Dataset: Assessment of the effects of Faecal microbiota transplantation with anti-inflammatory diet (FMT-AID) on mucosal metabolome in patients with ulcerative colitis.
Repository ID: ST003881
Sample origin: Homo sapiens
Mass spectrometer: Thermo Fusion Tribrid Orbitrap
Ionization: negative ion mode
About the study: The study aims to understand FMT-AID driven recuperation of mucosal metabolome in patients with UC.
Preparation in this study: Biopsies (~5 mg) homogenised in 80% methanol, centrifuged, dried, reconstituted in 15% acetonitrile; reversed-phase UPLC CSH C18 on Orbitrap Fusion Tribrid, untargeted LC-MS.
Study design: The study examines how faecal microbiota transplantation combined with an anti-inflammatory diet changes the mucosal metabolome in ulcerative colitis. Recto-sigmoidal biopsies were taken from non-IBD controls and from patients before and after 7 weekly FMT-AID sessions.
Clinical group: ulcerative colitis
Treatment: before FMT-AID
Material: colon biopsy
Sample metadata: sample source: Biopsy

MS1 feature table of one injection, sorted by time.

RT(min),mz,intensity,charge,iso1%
3.17,257.0781,1.5e4,-,-
3.17,649.0919,1.5e4,-,-
3.17,351.0619,9.3e3,-,-
3.17,208.9317,9.2e3,-,-
3.17,237.9078,8.9e3,-,-
3.17,316.8875,8.5e3,-,-
3.17,677.0913,7.6e3,-,-
3.17,159.0298,6.2e3,-,-
3.17,172.9579,6.1e3,-,-
3.20,633.1271,8.7e4,1,24
3.20,146.9232,2.7e4,-,-
3.20,205.9327,1.9e4,-,-
3.20,664.0566,1.9e4,-,-
3.20,67.9049,1.4e4,-,-
3.20,378.0809,1.0e4,-,-
3.20,155.0349,9.0e3,-,-
3.20,172.0615,8.7e3,-,-
3.20,306.0768,8.6e3,-,-
3.20,184.8897,7.6e3,-,-
3.20,197.9402,7.2e3,-,-
3.20,145.0313,6.0e3,-,-
3.23,73.9704,1.1e4,-,-
3.23,123.9463,8.5e3,-,-
3.23,290.9674,7.6e3,-,-
3.23,142.9289,7.6e3,-,-
3.26,145.9307,1.1e5,-,-
3.26,199.0724,2.5e4,-,-
3.26,372.9015,1.8e4,-,-
3.26,273.0018,1.7e4,-,-
3.26,125.0355,1.2e4,-,-
3.26,203.9364,9.7e3,-,-
3.26,166.9750,9.6e3,-,-
3.26,184.9930,7.3e3,-,-
3.29,617.1081,4.7e4,1,27
3.29,162.8933,1.8e4,-,-
3.29,218.0671,1.6e4,-,-
3.29,89.0338,1.4e4,-,-
3.29,88.0120,9.8e3,-,-
3.29,177.0214,9.6e3,-,-
3.29,421.8837,8.9e3,-,-
3.29,391.9005,8.2e3,-,-
3.29,196.8851,8.0e3,-,-
3.29,199.0976,7.8e3,-,-
3.29,240.8710,7.4e3,-,-
3.29,139.0399,7.4e3,-,-
3.29,326.9036,7.3e3,-,-
3.29,201.1133,7.2e3,-,-
3.29,369.0220,7.0e3,-,-
3.32,347.0400,8.3e4,1,13
3.32,599.0976,6.5e4,1,19
3.32,91.0130,4.3e4,-,-
3.32,241.8827,3.5e4,-,-
3.32,179.0560,2.3e4,-,-
3.32,205.9359,2.2e4,-,-
3.32,197.9024,1.3e4,-,-
3.32,190.8883,1.3e4,-,-
3.32,391.0163,1.1e4,-,-
3.32,231.0987,1.0e4,-,-
3.32,369.8611,9.8e3,-,-
3.32,188.8876,9.1e3,-,-
3.32,221.0820,8.1e3,-,-
3.32,97.9593,7.7e3,-,-
3.32,140.9938,7.2e3,-,-
3.32,168.0302,7.2e3,-,-
3.32,437.8487,7.0e3,-,-
3.32,84.9905,6.6e3,-,-
3.32,75.0156,6.0e3,-,-
3.35,404.1789,5.5e4,1,18
3.35,90.9937,4.1e4,-,-
3.35,304.9141,3.6e4,-,-
3.35,173.9261,2.8e4,1,17
3.35,158.9409,2.2e4,-,-
3.35,163.9413,1.4e4,-,-
3.35,309.8701,1.2e4,-,-
3.35,155.0097,8.9e3,-,-
3.35,359.8526,8.4e3,-,-
3.35,277.8770,6.4e3,-,-
3.38,264.1372,9.0e4,1,12
3.38,346.0560,4.3e4,-,-
3.38,146.9611,3.6e4,-,-
3.38,177.0404,1.7e4,-,-
3.38,196.9854,1.4e4,-,-
3.38,621.0795,1.3e4,-,-
3.38,291.8838,1.3e4,-,-
3.38,176.9603,1.2e4,-,-
3.38,160.9391,1.2e4,-,-
3.38,219.9313,1.0e4,-,-
3.38,100.0038,1.0e4,-,-
3.38,232.9148,1.0e4,-,-
3.38,112.0039,9.2e3,-,-
3.38,211.0976,8.5e3,-,-
3.38,384.0985,8.0e3,-,-
3.38,268.8686,7.0e3,-,-
3.38,201.9062,6.9e3,-,-
3.38,248.0777,6.9e3,-,-
3.41,219.0776,6.4e4,1,14
3.41,335.8911,4.8e4,-,-
3.41,161.9356,4.3e4,1,18
3.41,225.8973,2.8e4,-,-
3.41,322.0665,2.3e4,-,-
3.41,194.0129,2.1e4,-,-
3.41,419.9883,1.8e4,-,-
3.41,364.0266,9.0e3,-,-
3.41,223.1188,8.7e3,-,-
3.41,164.0386,6.6e3,-,-
3.41,252.9164,6.5e3,-,-
3.44,365.8839,2.3e4,-,-
3.44,352.8538,1.8e4,-,-
3.44,261.8511,1.8e4,-,-
3.44,260.9165,1.8e4,-,-
3.44,162.9337,1.2e4,-,-
3.44,284.9913,1.1e4,-,-
3.44,136.8916,9.8e3,-,-
3.44,287.0651,8.7e3,-,-
3.44,385.8679,8.3e3,-,-
3.44,322.8869,8.1e3,-,-
3.44,147.0661,8.1e3,-,-
3.44,286.9085,7.9e3,-,-
3.44,264.0127,7.8e3,-,-
3.44,311.8336,7.3e3,-,-
3.44,123.0279,6.9e3,-,-
3.44,113.0606,6.5e3,-,-
3.47,383.1145,6.9e4,1,17
3.47,305.0182,5.7e4,-,-
3.47,248.9606,5.7e4,-,-
3.47,310.9312,5.4e4,-,-
3.47,192.9288,5.2e4,-,-
3.47,91.0129,4.6e4,-,-
3.47,368.9995,3.5e4,-,-
3.47,378.9186,2.9e4,-,-
3.47,184.9159,2.8e4,-,-
3.47,90.9948,2.7e4,-,-
3.47,418.0300,2.3e4,-,-
3.47,275.9187,2.0e4,-,-
3.47,372.9740,1.5e4,-,-
3.47,119.9468,1.4e4,-,-
3.47,148.9187,1.2e4,-,-
3.47,101.9407,1.2e4,-,-
3.47,451.1020,1.0e4,-,-
3.47,403.8786,8.5e3,-,-
3.47,240.9030,8.2e3,-,-
3.47,320.0735,6.9e3,-,-
3.50,418.9796,2.4e4,-,-
3.50,194.9243,2.3e4,-,-
3.50,316.9480,2.2e4,-,-
3.50,240.0515,1.9e4,-,-
3.50,142.9248,1.3e4,-,-
3.50,432.0138,1.0e4,-,-
3.50,426.0225,7.6e3,-,-
3.53,127.0148,3.5e4,-,-
3.53,158.9785,2.5e4,-,-
3.53,307.8907,2.1e4,-,-
3.53,102.9332,1.0e4,-,-
3.53,299.9192,9.1e3,-,-
3.53,101.0050,8.7e3,-,-
3.53,156.0301,7.8e3,-,-
3.53,292.1405,7.3e3,-,-
3.53,229.0120,7.2e3,-,-
3.53,252.9035,6.9e3,-,-
3.56,304.0342,7.9e4,2,21
3.56,404.0150,3.6e4,-,-
3.56,146.9232,2.4e4,-,-
3.56,138.9874,1.9e4,-,-
3.56,178.9490,1.9e4,-,-
3.56,275.8799,1.7e4,-,-
3.56,89.0225,1.6e4,-,-
3.56,233.9469,1.3e4,-,-
3.56,376.0864,1.0e4,-,-
3.56,201.0881,9.5e3,-,-
3.56,631.0577,8.6e3,-,-
3.56,148.9389,6.1e3,-,-
3.59,159.9390,8.7e4,-,-
3.59,157.0117,4.8e4,-,-
3.59,609.0759,4.3e4,1,17
3.59,410.0320,3.1e4,-,-
3.59,263.0442,3.0e4,-,-
3.59,257.9137,2.9e4,-,-
3.59,418.0971,2.1e4,-,-
3.59,205.0354,2.0e4,-,-
3.59,425.9969,2.0e4,-,-
3.59,341.2196,1.6e4,-,-
3.59,440.9615,1.5e4,1,42
3.59,229.8743,1.4e4,-,-
3.59,440.8891,1.2e4,-,-
3.59,325.8623,1.2e4,-,-
3.59,359.8712,9.9e3,-,-
3.59,385.8738,9.5e3,-,-
3.59,295.0938,8.7e3,-,-
3.59,265.0413,8.5e3,-,-
3.59,208.0181,7.8e3,-,-
3.59,244.1305,7.8e3,-,-
3.59,135.9019,7.5e3,-,-
3.59,235.0395,7.3e3,-,-
3.59,389.1680,6.7e3,-,-
3.59,420.8414,6.6e3,-,-
3.62,273.0730,1.2e5,1,9
3.62,285.9087,1.1e5,-,-
3.62,239.9031,1.1e5,-,-
3.62,303.9137,4.4e4,-,-
3.62,227.0674,3.5e4,-,-
